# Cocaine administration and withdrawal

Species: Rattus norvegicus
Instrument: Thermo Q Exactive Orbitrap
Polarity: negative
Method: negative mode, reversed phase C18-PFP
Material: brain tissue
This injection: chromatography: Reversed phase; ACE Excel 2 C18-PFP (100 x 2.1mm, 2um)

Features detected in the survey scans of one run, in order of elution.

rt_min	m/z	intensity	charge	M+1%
1.19	187.1	5.7e3	-	-
1.19	135.0	2.6e4	1	10
1.19	216.2	1.0e4	1	18
1.19	413.2	5.8e3	-	-
1.20	180.0	2.2e4	1	23
1.21	358.1	1.0e4	-	-
1.24	191.1	1.6e4	-	-
1.24	235.0	5.7e3	-	-
1.24	205.1	5.7e3	-	-
1.25	236.1	1.8e4	1	21
1.26	206.0	2.4e4	1	14
1.26	465.9	1.4e4	1	23
1.26	277.2	7.2e3	-	-
1.28	461.3	1.6e4	1	15
1.28	210.2	6.4e3	-	-
1.29	243.1	1.9e4	-	-
1.29	230.1	1.1e4	1	16
1.29	396.2	8.3e3	-	-
1.30	335.1	8.6e3	-	-
1.31	575.2	3.3e4	1	26
1.31	398.2	2.0e4	1	18
1.31	137.0	1.2e4	-	-
1.31	504.3	7.1e3	1	33
1.32	273.1	1.4e4	-	-
1.32	582.3	1.1e4	1	18
1.32	499.3	8.0e3	1	43
1.32	491.2	6.0e3	-	-
1.33	370.1	2.1e4	1	22
1.33	473.0	8.8e3	-	-
1.34	656.3	3.4e4	1	18
1.34	385.2	3.0e4	1	18
1.34	802.9	1.2e4	1	29
1.34	515.0	6.3e3	-	-
1.34	329.1	9.3e3	-	-
1.34	802.7	8.6e3	1	42
1.35	224.1	2.1e4	-	-
1.35	957.7	1.4e4	-	-
1.35	503.1	1.3e4	-	-
1.35	545.2	1.0e4	-	-
1.35	266.1	8.7e3	1	22
